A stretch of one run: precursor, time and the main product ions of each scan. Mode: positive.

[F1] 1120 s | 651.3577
217.2520 / 20%
218.2583 / 33%
336.9961 / 45%
383.0066 / 31%
421.0008 / 24%
472.1187 / 32%
495.3621 / 35%
552.0456 / 100%
557.2571 / 23%
572.4622 / 22%
579.2899 / 17%
616.2798 / 34%
620.9504 / 20%
634.1254 / 25%

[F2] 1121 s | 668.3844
327.0148 / 30%
328.2300 / 52%
454.3956 / 14%
471.1980 / 34%
472.1464 / 100%
482.3225 / 17%
489.8412 / 48%
515.1876 / 24%
633.3153 / 12%
633.9036 / 17%
634.5206 / 53%
650.7747 / 15%
651.5882 / 50%
652.1856 / 31%

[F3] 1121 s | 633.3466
235.0335 / 15%
309.1701 / 53%
315.3784 / 12%
319.2111 / 9%
325.3000 / 24%
343.1393 / 15%
379.2233 / 15%
393.1608 / 16%
399.1647 / 12%
417.2411 / 42%
435.2110 / 50%
453.3176 / 100%
471.2148 / 24%
615.3784 / 15%

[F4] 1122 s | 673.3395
347.1902 / 2%
365.0614 / 6%
366.3286 / 1%
421.0449 / 2%
511.2779 / 100%
512.2846 / 26%
513.2867 / 2%

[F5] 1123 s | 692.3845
333.2172 / 26%
351.1132 / 54%
354.1835 / 14%
381.0848 / 10%
495.2114 / 66%
601.3027 / 15%
624.0771 / 12%
636.1573 / 9%
655.3928 / 16%
657.0217 / 57%
657.5997 / 33%
673.5427 / 21%
674.6794 / 100%
683.3064 / 15%

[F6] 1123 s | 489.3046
234.9762 / 6%
309.1866 / 7%
326.0690 / 7%
326.9893 / 17%
353.1692 / 11%
375.1639 / 57%
397.2085 / 6%
421.2177 / 20%
429.2932 / 83%
442.9992 / 14%
457.9825 / 19%
471.2052 / 100%
479.9500 / 13%
480.8463 / 12%

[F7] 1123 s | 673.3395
347.1488 / 3%
348.1185 / 2%
365.2000 / 5%
366.2463 / 2%
421.0033 / 1%
422.1667 / 1%
511.2827 / 26%
512.2901 / 100%
513.3522 / 22%

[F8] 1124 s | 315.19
118.9469 / 10%
161.0461 / 7%
166.9324 / 10%
185.0577 / 27%
201.0507 / 21%
207.0431 / 15%
237.1739 / 8%
249.1066 / 16%
251.1308 / 7%
255.1706 / 8%
261.1874 / 14%
269.2063 / 7%
279.1911 / 19%
297.1359 / 100%

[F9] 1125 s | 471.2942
183.0540 / 8%
217.1718 / 14%
235.0308 / 18%
277.3285 / 17%
279.1700 / 8%
291.1939 / 12%
309.2485 / 100%
319.3270 / 11%
325.3545 / 10%
343.1985 / 23%
393.1324 / 8%
417.3126 / 38%
435.3052 / 45%
453.2404 / 75%

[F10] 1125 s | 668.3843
284.3253 / 10%
328.2572 / 9%
345.2681 / 14%
471.2859 / 10%
473.2340 / 6%
489.5518 / 13%
508.7103 / 21%
516.1755 / 8%
589.2123 / 100%
589.8787 / 33%
608.8391 / 11%
610.9816 / 5%
635.2852 / 7%
652.8110 / 13%

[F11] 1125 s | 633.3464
301.2209 / 20%
309.2013 / 27%
310.3048 / 20%
325.0165 / 18%
351.3671 / 21%
379.7017 / 20%
391.1138 / 17%
417.4250 / 28%
418.2402 / 68%
435.6986 / 73%
436.4337 / 48%
453.3671 / 54%
454.2201 / 100%
588.0929 / 23%

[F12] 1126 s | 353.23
153.0806 / 9%
223.2337 / 12%
227.0882 / 6%
249.0143 / 6%
261.0326 / 8%
264.0693 / 14%
293.3638 / 11%
296.2017 / 9%
306.8986 / 13%
309.1964 / 18%
317.1966 / 24%
334.2768 / 11%
335.1331 / 100%
344.7228 / 9%

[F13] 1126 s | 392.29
149.0011 / 100%
149.9378 / 70%
166.9574 / 34%
168.0918 / 21%
251.0943 / 8%
260.7563 / 9%
279.0492 / 28%
279.9179 / 51%
321.3516 / 7%
339.1040 / 8%
374.0859 / 18%
374.8271 / 20%
376.8848 / 9%
383.1277 / 13%

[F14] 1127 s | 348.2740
147.0603 / 7%
201.1381 / 10%
204.1363 / 7%
252.2710 / 8%
265.8238 / 10%
270.0999 / 11%
274.1269 / 11%
291.9966 / 6%
303.0295 / 6%
306.1229 / 11%
312.0844 / 10%
316.3288 / 15%
330.3093 / 100%
331.2150 / 49%

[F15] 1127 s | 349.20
215.1724 / 6%
233.2155 / 8%
238.9752 / 4%
247.1151 / 4%
265.1487 / 4%
289.3122 / 5%
299.2794 / 28%
302.8884 / 14%
304.1295 / 8%
309.1701 / 4%
313.1140 / 34%
317.2086 / 6%
331.1325 / 100%
332.1450 / 8%

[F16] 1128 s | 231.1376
131.0194 / 4%
133.0541 / 5%
147.0644 / 8%
148.9492 / 4%
161.1342 / 8%
169.0748 / 4%
171.0430 / 18%
174.9967 / 10%
185.0982 / 41%
189.0780 / 8%
195.1034 / 23%
203.0411 / 25%
209.9911 / 5%
213.0630 / 100%

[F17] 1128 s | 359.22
108.9986 / 53%
142.9861 / 8%
145.1045 / 8%
158.9944 / 10%
161.0525 / 16%
171.1600 / 8%
179.1177 / 10%
187.0521 / 13%
188.9903 / 55%
197.1240 / 7%
255.0147 / 8%
323.0863 / 7%
327.1080 / 7%
341.1299 / 100%

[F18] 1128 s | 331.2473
121.0351 / 9%
133.1696 / 2%
183.9691 / 3%
186.0849 / 4%
203.9212 / 2%
212.1035 / 2%
259.0546 / 2%
273.2862 / 2%
278.1839 / 10%
296.2736 / 100%
297.3398 / 2%
300.2943 / 3%
314.0989 / 79%
315.0929 / 3%

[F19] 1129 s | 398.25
265.1827 / 5%
278.8973 / 5%
281.1158 / 7%
298.9582 / 7%
313.1713 / 12%
327.1899 / 13%
335.0258 / 6%
345.2621 / 6%
352.1411 / 9%
362.9798 / 25%
365.7926 / 6%
380.1635 / 18%
380.8324 / 100%
389.0924 / 5%

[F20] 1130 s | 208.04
70.0925 / 21%
149.1526 / 100%
152.0818 / 29%
163.0541 / 37%
164.0540 / 35%
164.8327 / 23%
166.2138 / 50%
166.9457 / 84%
179.9618 / 75%
189.1364 / 40%
190.1520 / 93%
191.1307 / 75%
192.0525 / 24%
195.8222 / 69%

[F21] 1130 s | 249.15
80.9329 / 4%
147.0507 / 6%
161.0411 / 8%
185.0188 / 6%
189.1684 / 6%
193.0062 / 13%
195.0517 / 16%
203.1301 / 13%
205.0784 / 11%
207.1418 / 11%
213.0150 / 56%
228.1794 / 6%
231.0677 / 100%
249.1527 / 11%

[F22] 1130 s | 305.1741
159.0578 / 24%
171.0059 / 12%
185.1118 / 17%
189.1475 / 20%
199.0691 / 19%
203.0607 / 16%
213.1593 / 11%
227.1132 / 72%
231.0755 / 38%
245.1366 / 65%
249.1145 / 40%
263.2315 / 8%
269.2546 / 21%
287.0387 / 100%

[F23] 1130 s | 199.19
68.9153 / 5%
83.0531 / 9%
84.0324 / 5%
96.9406 / 7%
106.9136 / 5%
111.0395 / 6%
143.0470 / 9%
157.0448 / 23%
157.9205 / 82%
171.1531 / 10%
181.1197 / 36%
186.8993 / 4%
190.2055 / 5%
199.1879 / 100%

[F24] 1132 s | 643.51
233.0739 / 14%
452.8623 / 18%
485.1401 / 28%
498.1107 / 14%
519.5651 / 31%
526.2683 / 41%
567.2842 / 15%
583.3815 / 29%
584.5735 / 33%
589.1726 / 40%
597.1319 / 25%
599.3813 / 13%
601.8403 / 29%
625.1672 / 100%

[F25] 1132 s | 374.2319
143.0128 / 13%
199.1402 / 23%
202.9048 / 20%
226.2425 / 13%
258.1557 / 63%
258.9596 / 12%
297.3391 / 29%
311.2783 / 13%
337.1596 / 15%
338.1087 / 20%
339.2224 / 14%
341.2930 / 13%
355.2100 / 26%
356.3161 / 100%

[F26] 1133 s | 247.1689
119.0436 / 7%
130.9193 / 15%
132.9974 / 15%
145.0262 / 62%
146.9645 / 9%
159.1114 / 8%
169.0809 / 10%
173.1693 / 11%
183.0017 / 12%
185.0047 / 18%
187.0478 / 24%
201.0418 / 31%
211.1557 / 95%
229.1279 / 100%

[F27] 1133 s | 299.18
185.2107 / 14%
213.1859 / 14%
217.0408 / 8%
225.2773 / 9%
237.2302 / 14%
239.2504 / 10%
243.0367 / 9%
253.1434 / 10%
256.1475 / 9%
257.1313 / 25%
257.9272 / 10%
263.0965 / 41%
271.2055 / 13%
281.0135 / 100%

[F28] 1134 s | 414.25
145.0077 / 6%
161.0647 / 8%
199.1573 / 7%
217.0368 / 6%
279.0016 / 8%
301.1459 / 48%
311.1555 / 9%
329.2916 / 17%
343.0801 / 32%
347.1270 / 31%
361.2666 / 23%
379.1545 / 100%
396.2387 / 16%
396.9428 / 21%

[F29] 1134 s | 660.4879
367.2678 / 9%
392.4109 / 20%
396.1763 / 10%
450.8679 / 24%
479.1464 / 14%
494.9769 / 7%
531.3340 / 8%
539.2991 / 7%
566.8734 / 10%
585.1660 / 7%
587.8821 / 12%
614.5672 / 12%
624.1437 / 7%
643.1416 / 100%

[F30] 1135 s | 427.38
129.0361 / 33%
141.0177 / 5%
227.1107 / 6%
269.0292 / 100%
287.1534 / 51%
301.2186 / 5%
315.2986 / 6%
335.2597 / 6%
346.1973 / 12%
364.2036 / 8%
381.1720 / 5%
391.2791 / 14%
392.0082 / 5%
409.1203 / 68%

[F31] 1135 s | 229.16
109.0214 / 5%
131.1415 / 9%
145.0266 / 18%
154.9626 / 7%
159.1260 / 5%
169.2012 / 7%
171.0555 / 6%
183.1191 / 10%
185.2061 / 18%
187.0744 / 8%
187.9112 / 8%
199.1182 / 5%
201.1215 / 15%
210.9998 / 100%

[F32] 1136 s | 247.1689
132.1698 / 9%
132.9540 / 7%
145.0504 / 15%
146.0106 / 42%
170.1002 / 7%
183.2136 / 6%
184.2079 / 6%
186.1755 / 13%
187.0758 / 6%
188.1741 / 18%
202.1897 / 41%
206.1692 / 7%
212.1255 / 98%
230.0968 / 100%

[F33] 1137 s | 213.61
117.1313 / 9%
118.9801 / 8%
128.9752 / 9%
157.0875 / 23%
157.9983 / 11%
166.8350 / 48%
169.0398 / 39%
170.0829 / 10%
171.0134 / 28%
172.0449 / 16%
177.1413 / 14%
185.1226 / 51%
192.9978 / 7%
195.0175 / 100%

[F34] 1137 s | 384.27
131.1302 / 8%
171.1510 / 11%
187.1301 / 9%
201.1814 / 35%
233.0937 / 15%
263.3045 / 7%
273.2839 / 7%
281.2917 / 22%
295.3301 / 8%
299.1735 / 100%
317.2980 / 55%
331.3812 / 22%
349.1013 / 24%
366.1273 / 23%

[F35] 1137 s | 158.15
56.9360 / 5%
71.8899 / 1%
73.9630 / 2%
75.9026 / 4%
101.9635 / 100%
106.8969 / 7%
113.9213 / 1%
115.9380 / 4%
116.9128 / 51%
129.9713 / 6%
137.0773 / 4%
140.0419 / 1%
146.9253 / 4%

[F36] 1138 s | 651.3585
341.3187 / 19%
343.3105 / 30%
349.2165 / 24%
522.0350 / 18%
524.2334 / 19%
554.9518 / 17%
572.8376 / 23%
591.0371 / 15%
598.2668 / 16%
601.0120 / 20%
605.2372 / 100%
614.9911 / 29%
632.8471 / 39%
633.5511 / 31%

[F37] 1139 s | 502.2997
146.9962 / 16%
213.0994 / 11%
230.9188 / 63%
316.7639 / 13%
323.3627 / 92%
357.2420 / 18%
393.2351 / 34%
444.3468 / 12%
457.4300 / 20%
467.0618 / 100%
473.3146 / 21%
474.4768 / 17%
484.2139 / 16%
484.8054 / 21%

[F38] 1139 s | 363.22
212.1246 / 7%
215.2022 / 18%
229.0830 / 7%
275.1672 / 11%
291.2017 / 7%
295.1407 / 15%
303.1243 / 50%
313.1701 / 17%
317.1026 / 31%
318.0132 / 16%
320.2230 / 9%
327.1323 / 31%
330.9939 / 21%
345.0149 / 100%

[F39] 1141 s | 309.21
155.1129 / 1%
165.8997 / 1%
175.0504 / 1%
179.0011 / 2%
205.2076 / 1%
235.1362 / 4%
245.0973 / 1%
263.1971 / 2%
267.1516 / 1%
273.1902 / 4%
277.1457 / 1%
291.2162 / 100%
292.1805 / 14%
299.9904 / 2%

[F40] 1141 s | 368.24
148.9750 / 52%
173.2157 / 10%
177.0323 / 73%
187.0146 / 9%
199.9737 / 16%
250.0240 / 9%
297.2336 / 18%
315.1940 / 32%
323.2903 / 10%
327.1520 / 27%
332.1921 / 25%
333.1345 / 73%
350.1247 / 41%
351.0646 / 100%

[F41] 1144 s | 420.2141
217.2239 / 2%
285.2034 / 4%
295.1659 / 6%
307.0190 / 6%
308.2477 / 9%
313.2355 / 14%
330.6625 / 4%
331.1885 / 34%
349.1544 / 100%
367.1044 / 41%
374.1882 / 4%
385.0332 / 98%
387.2877 / 4%
402.0295 / 15%

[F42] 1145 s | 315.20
161.0166 / 10%
166.9987 / 19%
181.0583 / 10%
185.1056 / 27%
201.1418 / 27%
207.0625 / 25%
237.1024 / 9%
241.1318 / 11%
249.2101 / 21%
251.2270 / 9%
259.1183 / 9%
261.1163 / 15%
279.1811 / 19%
297.1673 / 100%

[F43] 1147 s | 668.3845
216.8945 / 11%
235.1704 / 21%
309.2117 / 31%
327.0990 / 100%
445.1844 / 12%
471.0950 / 36%
488.2401 / 15%
488.9441 / 32%
507.4588 / 6%
550.3949 / 5%
619.8650 / 6%
633.1879 / 14%
650.2264 / 12%
650.8288 / 25%

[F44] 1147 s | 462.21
177.1470 / 14%
222.8914 / 23%
258.2496 / 13%
281.3117 / 14%
307.0835 / 87%
329.1988 / 32%
350.1585 / 80%
351.1697 / 100%
352.9961 / 12%
416.2557 / 43%
417.1073 / 61%
418.2324 / 18%
439.1349 / 12%
444.1577 / 46%

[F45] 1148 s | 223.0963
99.9528 / 2%
176.9858 / 21%
177.9148 / 38%
178.9748 / 100%
207.0904 / 1%

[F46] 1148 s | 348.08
203.2021 / 78%
255.1349 / 100%
264.1151 / 33%
266.0699 / 27%
279.0411 / 27%
294.2625 / 29%
297.2086 / 40%
306.9349 / 46%
311.1968 / 34%
315.1738 / 49%
316.0840 / 43%
329.1436 / 67%
330.1385 / 93%
338.7930 / 30%

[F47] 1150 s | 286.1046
176.9870 / 21%
206.1701 / 14%
213.1576 / 25%
217.7693 / 30%
225.1100 / 26%
240.1659 / 18%
241.1975 / 18%
242.0897 / 69%
244.1500 / 24%
253.8796 / 14%
255.8884 / 21%
266.9468 / 22%
268.3282 / 100%
269.2334 / 36%

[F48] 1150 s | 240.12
130.0993 / 39%
152.0459 / 26%
160.9520 / 24%
177.1279 / 28%
178.1955 / 23%
180.1091 / 35%
183.0226 / 96%
187.1903 / 60%
195.1759 / 34%
198.0771 / 50%
211.9175 / 54%
218.9931 / 23%
221.9297 / 59%
223.2776 / 100%

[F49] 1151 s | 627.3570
285.2032 / 24%
303.0879 / 26%
330.9471 / 12%
369.4537 / 10%
405.1055 / 37%
417.4101 / 12%
464.4908 / 15%
485.0896 / 29%
516.0735 / 22%
520.9403 / 7%
539.3758 / 7%
563.5851 / 10%
569.3148 / 13%
609.1218 / 100%

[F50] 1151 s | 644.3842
285.3119 / 17%
303.1418 / 36%
304.9674 / 6%
328.2751 / 6%
335.9987 / 10%
415.2942 / 8%
421.9139 / 12%
447.8466 / 12%
464.6906 / 7%
547.6804 / 15%
570.5966 / 12%
584.6190 / 11%
609.2560 / 55%
626.5488 / 100%

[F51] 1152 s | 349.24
204.9635 / 3%
217.1345 / 3%
239.2777 / 4%
241.8940 / 3%
250.3064 / 4%
253.2230 / 5%
257.2061 / 6%
263.2094 / 5%
281.1676 / 24%
299.1614 / 32%
307.7684 / 4%
313.2665 / 37%
317.1973 / 19%
331.2153 / 100%

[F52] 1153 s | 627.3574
256.1692 / 13%
405.8064 / 19%
420.4424 / 8%
424.4106 / 15%
432.8185 / 100%
470.9853 / 13%
544.5197 / 31%
567.5588 / 13%
577.3253 / 20%
582.1718 / 13%
584.2119 / 9%
595.4980 / 9%
610.2228 / 36%
619.2289 / 20%

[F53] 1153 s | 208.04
75.9852 / 16%
121.9922 / 17%
125.9673 / 18%
144.8669 / 12%
147.0170 / 26%
148.0901 / 41%
149.1716 / 56%
165.8756 / 68%
166.9546 / 100%
180.0159 / 23%
185.0819 / 12%
187.2193 / 27%
189.1710 / 18%
190.0726 / 44%

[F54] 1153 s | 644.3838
385.2076 / 14%
423.1042 / 28%
437.1606 / 20%
448.2376 / 33%
451.1935 / 10%
509.0367 / 8%
516.5359 / 12%
599.0808 / 52%
601.2416 / 28%
609.0267 / 88%
609.9364 / 55%
627.0602 / 100%
627.8054 / 7%

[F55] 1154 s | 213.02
88.0165 / 8%
94.0602 / 10%
130.0007 / 10%
163.0361 / 11%
166.9578 / 69%
169.1489 / 16%
170.0121 / 100%
171.0511 / 36%
171.8517 / 21%
180.9864 / 19%
185.1266 / 27%
192.0664 / 21%
195.1412 / 71%
200.8376 / 7%

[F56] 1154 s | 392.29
148.9316 / 100%
149.8491 / 47%
166.9593 / 18%
168.0569 / 5%
251.0519 / 4%
258.1064 / 5%
259.2857 / 4%
278.9527 / 34%
280.0710 / 35%
281.0521 / 4%
356.1410 / 4%
357.1948 / 4%
374.3210 / 16%
375.0214 / 5%

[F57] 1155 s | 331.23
128.9052 / 8%
185.1002 / 6%
187.0360 / 23%
189.0814 / 5%
201.0699 / 8%
263.0876 / 17%
267.2016 / 7%
271.1782 / 17%
277.1852 / 8%
281.1059 / 27%
295.2798 / 25%
299.1135 / 62%
303.0542 / 7%
313.1176 / 100%

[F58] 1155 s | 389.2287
149.0635 / 14%
176.9158 / 17%
181.1007 / 11%
192.7681 / 14%
211.0743 / 16%
239.0761 / 36%
259.0718 / 12%
281.2357 / 16%
293.2071 / 10%
342.9187 / 49%
344.8618 / 21%
353.2169 / 11%
359.2701 / 10%
371.2103 / 100%

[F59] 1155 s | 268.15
148.9172 / 4%
152.0157 / 3%
180.2020 / 3%
194.9855 / 4%
197.9986 / 3%
207.1469 / 14%
210.0426 / 3%
212.2244 / 10%
218.1591 / 4%
223.0269 / 100%
226.9226 / 12%
240.8624 / 3%
250.1523 / 34%
251.0269 / 10%

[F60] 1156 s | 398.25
233.0759 / 27%
234.1675 / 37%
259.0883 / 26%
264.8982 / 36%
286.1179 / 37%
292.0819 / 27%
313.2828 / 50%
327.1162 / 47%
357.1721 / 30%
357.9313 / 29%
362.9004 / 100%
366.2954 / 42%
380.2278 / 100%
381.1465 / 98%

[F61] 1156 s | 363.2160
112.8646 / 11%
168.9877 / 7%
253.1247 / 13%
287.0711 / 50%
287.9677 / 7%
293.1089 / 17%
294.9344 / 5%
296.2603 / 19%
314.1398 / 14%
328.1130 / 19%
332.1757 / 24%
345.1703 / 19%
346.1444 / 100%
355.0122 / 6%

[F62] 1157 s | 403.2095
153.0160 / 8%
183.0789 / 85%
243.2301 / 32%
247.3101 / 6%
269.2054 / 7%
275.1714 / 7%
291.1590 / 6%
331.9849 / 9%
354.2430 / 6%
357.1214 / 7%
384.2832 / 14%
385.1812 / 100%
393.9087 / 8%
403.2151 / 22%

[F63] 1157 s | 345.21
159.1159 / 9%
169.0381 / 10%
186.9926 / 100%
207.2486 / 5%
259.2056 / 4%
264.1609 / 12%
264.8306 / 5%
267.2608 / 6%
277.2343 / 8%
295.3170 / 32%
299.2985 / 5%
313.1931 / 22%
326.3528 / 5%
327.1401 / 47%

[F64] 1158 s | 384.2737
143.0997 / 13%
171.1069 / 13%
187.2022 / 21%
201.0212 / 36%
208.9288 / 13%
256.1716 / 13%
281.1826 / 73%
289.2672 / 13%
299.2396 / 58%
313.2002 / 77%
317.2442 / 56%
331.2822 / 100%
349.2258 / 56%
351.9708 / 17%

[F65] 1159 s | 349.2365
128.9774 / 2%
145.1270 / 2%
189.1921 / 2%
204.9951 / 3%
235.1693 / 5%
265.0261 / 2%
279.2821 / 2%
287.3598 / 2%
291.1128 / 2%
297.0965 / 11%
305.0385 / 3%
309.1159 / 4%
315.1389 / 23%
333.0880 / 100%

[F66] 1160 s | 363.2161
137.0551 / 8%
147.1059 / 4%
169.1422 / 5%
186.9509 / 5%
203.0541 / 3%
277.1954 / 7%
285.2148 / 6%
295.1429 / 25%
303.1963 / 4%
309.3588 / 3%
313.1561 / 25%
327.1443 / 17%
331.1394 / 21%
345.1468 / 100%

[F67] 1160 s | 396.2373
264.9510 / 1%
343.2129 / 1%
346.8778 / 12%
351.2256 / 1%
360.4473 / 2%
361.0135 / 100%
366.3516 / 1%
378.4277 / 31%
378.9690 / 52%

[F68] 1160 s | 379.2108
175.0183 / 6%
185.0049 / 7%
201.1786 / 7%
208.8478 / 6%
216.9091 / 11%
217.9779 / 7%
285.0708 / 7%
301.2683 / 10%
305.2489 / 7%
311.2593 / 6%
329.0250 / 10%
347.1267 / 23%
361.0415 / 100%
362.1371 / 28%

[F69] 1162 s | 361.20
129.0317 / 5%
187.1087 / 3%
199.0905 / 3%
245.1145 / 11%
265.2420 / 5%
283.0334 / 20%
285.1922 / 8%
293.1134 / 8%
301.1578 / 11%
303.1554 / 4%
311.1652 / 45%
315.1831 / 6%
329.0771 / 100%
343.1092 / 22%

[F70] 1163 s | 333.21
185.1467 / 6%
187.0836 / 6%
189.1346 / 8%
195.0135 / 5%
201.0672 / 10%
207.0390 / 5%
225.1846 / 6%
241.3018 / 7%
251.0881 / 8%
279.2298 / 9%
287.3312 / 6%
297.0356 / 49%
301.0421 / 6%
315.1399 / 100%

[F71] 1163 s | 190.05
92.9442 / 1%
99.9884 / 2%
115.9731 / 3%
129.9314 / 3%
131.9425 / 1%
144.1001 / 3%
144.9271 / 3%
146.9604 / 6%
148.9357 / 100%
162.1141 / 5%
169.0309 / 21%
171.1561 / 6%
171.9581 / 10%
175.2283 / 2%

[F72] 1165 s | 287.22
141.0966 / 7%
159.0013 / 16%
177.0006 / 7%
203.1167 / 5%
213.1687 / 5%
215.1927 / 4%
229.0347 / 23%
245.1275 / 20%
245.8698 / 18%
251.0697 / 21%
268.2103 / 5%
269.0470 / 100%
270.1728 / 3%
277.9624 / 5%

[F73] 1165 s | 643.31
374.0401 / 7%
508.8951 / 44%
535.0174 / 24%
540.7930 / 11%
541.2970 / 38%
543.0460 / 10%
555.4584 / 9%
556.5949 / 29%
598.3217 / 41%
599.7356 / 46%
611.3100 / 32%
625.0455 / 100%
626.3655 / 18%
626.8710 / 12%

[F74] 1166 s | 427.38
129.0425 / 24%
198.9752 / 5%
263.1404 / 4%
268.9694 / 100%
279.0216 / 5%
287.0576 / 13%
301.1084 / 5%
332.7379 / 4%
337.3983 / 5%
350.0731 / 6%
381.1392 / 6%
391.2205 / 7%
409.1247 / 9%
410.3267 / 9%

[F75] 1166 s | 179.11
69.0749 / 4%
83.0663 / 2%
88.9893 / 3%
94.8582 / 3%
121.0657 / 8%
123.0677 / 4%
132.9291 / 15%
135.1232 / 2%
137.0586 / 6%
137.9225 / 7%
149.9475 / 8%
150.9881 / 100%
158.8114 / 6%
161.0985 / 32%

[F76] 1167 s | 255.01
87.8873 / 100%
130.0233 / 13%
172.0702 / 5%
183.9670 / 4%
185.1536 / 2%
195.0349 / 2%
196.8840 / 3%
198.1502 / 3%
199.2476 / 4%
202.2559 / 3%
213.0428 / 3%
219.1759 / 5%
233.9858 / 4%
237.0988 / 28%

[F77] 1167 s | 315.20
185.1154 / 28%
199.1599 / 15%
201.1629 / 39%
203.1451 / 12%
207.1375 / 20%
229.2850 / 13%
241.0331 / 42%
249.2400 / 18%
251.2576 / 10%
255.2936 / 21%
261.2867 / 21%
269.2661 / 15%
279.1832 / 20%
297.2004 / 100%

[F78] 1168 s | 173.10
66.9218 / 7%
94.8899 / 54%
116.0817 / 3%
117.0843 / 3%
128.8832 / 8%
130.0532 / 7%
130.9778 / 18%
131.9156 / 60%
141.0579 / 3%
142.9997 / 20%
144.9870 / 100%
151.8722 / 10%
154.9951 / 22%
157.9875 / 5%

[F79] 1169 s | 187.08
94.9621 / 20%
110.9049 / 23%
114.9316 / 34%
129.9791 / 14%
131.1659 / 47%
140.9846 / 26%
142.8955 / 36%
144.1701 / 17%
144.9497 / 38%
145.9412 / 100%
155.0833 / 17%
158.9539 / 38%
166.0704 / 24%
169.2109 / 42%

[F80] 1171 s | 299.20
171.1257 / 7%
185.0039 / 9%
187.0043 / 6%
197.1425 / 9%
221.1697 / 8%
225.2357 / 9%
229.1996 / 9%
237.2214 / 7%
239.1140 / 12%
253.0767 / 11%
257.1315 / 6%
263.1991 / 47%
271.1331 / 9%
281.1551 / 100%

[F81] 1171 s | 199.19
68.9237 / 8%
80.9158 / 9%
82.9653 / 16%
83.9120 / 11%
97.9416 / 22%
101.1311 / 9%
114.0768 / 16%
122.0876 / 13%
157.1481 / 21%
158.0022 / 100%
167.1606 / 11%
170.9816 / 29%
178.0148 / 13%
181.0410 / 52%

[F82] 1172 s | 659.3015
386.4233 / 7%
387.2867 / 5%
396.0101 / 5%
443.3477 / 8%
505.4544 / 17%
576.2956 / 4%
595.1421 / 9%
613.3726 / 10%
623.1207 / 26%
628.3652 / 6%
638.4491 / 12%
640.5651 / 5%
641.1233 / 100%
641.6940 / 9%

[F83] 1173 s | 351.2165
215.1817 / 6%
225.0734 / 3%
258.7834 / 3%
263.3223 / 7%
275.0779 / 5%
281.2441 / 9%
289.2903 / 5%
299.1070 / 34%
306.3696 / 6%
307.1503 / 10%
317.1065 / 84%
334.1207 / 15%
335.1436 / 100%
335.8948 / 4%

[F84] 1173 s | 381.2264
169.0889 / 7%
183.0537 / 4%
219.1369 / 4%
277.1296 / 8%
295.2116 / 14%
313.2083 / 28%
321.3874 / 4%
323.2727 / 14%
327.1395 / 13%
329.3907 / 5%
331.2381 / 30%
345.1598 / 69%
349.1048 / 37%
363.1532 / 100%

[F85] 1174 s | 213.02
87.9573 / 6%
118.9520 / 14%
145.1679 / 7%
153.1425 / 7%
157.1434 / 6%
163.1794 / 5%
166.8178 / 65%
170.1367 / 100%
171.0232 / 16%
177.2133 / 7%
185.1046 / 17%
192.0676 / 11%
194.1376 / 8%
195.0040 / 45%

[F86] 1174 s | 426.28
137.0376 / 22%
163.0975 / 20%
168.8930 / 17%
187.1365 / 20%
193.0938 / 17%
215.1385 / 30%
249.2190 / 24%
267.1673 / 29%
277.2461 / 51%
295.1404 / 100%
313.2118 / 72%
327.1668 / 57%
345.2083 / 90%
363.1794 / 58%

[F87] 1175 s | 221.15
94.9333 / 8%
118.9450 / 13%
133.1091 / 13%
137.1039 / 22%
139.0154 / 10%
145.0728 / 8%
147.0301 / 20%
155.1347 / 8%
159.0753 / 15%
161.0746 / 24%
175.1067 / 37%
185.0635 / 42%
189.1363 / 15%
203.0520 / 100%

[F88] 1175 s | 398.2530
215.1344 / 19%
236.2291 / 19%
283.2186 / 16%
287.2225 / 10%
314.1919 / 31%
327.9545 / 40%
346.2363 / 82%
349.1857 / 24%
357.0378 / 11%
361.1060 / 13%
364.2235 / 100%
366.9758 / 12%
381.3114 / 33%
382.2598 / 12%

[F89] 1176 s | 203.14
108.9837 / 8%
116.9744 / 9%
119.0260 / 14%
129.0705 / 21%
131.0853 / 10%
132.9951 / 16%
142.9849 / 27%
144.9708 / 11%
146.9456 / 18%
157.0432 / 12%
159.1134 / 21%
161.0403 / 27%
175.0831 / 41%
185.0427 / 100%

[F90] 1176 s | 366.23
169.1138 / 12%
185.1576 / 19%
187.1418 / 23%
201.0038 / 13%
207.0500 / 18%
225.1342 / 15%
249.1881 / 28%
253.2246 / 14%
259.1624 / 15%
267.2106 / 25%
277.0764 / 30%
295.2243 / 50%
313.1743 / 100%
331.1619 / 34%

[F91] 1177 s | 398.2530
137.0235 / 11%
161.1577 / 10%
197.2214 / 9%
215.1363 / 14%
246.8836 / 17%
277.0959 / 13%
295.1463 / 41%
313.1322 / 21%
327.3183 / 28%
331.1214 / 18%
344.9850 / 79%
363.0155 / 100%
380.1566 / 10%
380.7420 / 10%

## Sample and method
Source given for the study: sea water
MS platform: TSQ Vantage (Thermo Scientific)
Material: surface seawater
Setting: coastal bay, surface water
Method: reverse phase LC, TSQ Vantage SRM, ESI
Title: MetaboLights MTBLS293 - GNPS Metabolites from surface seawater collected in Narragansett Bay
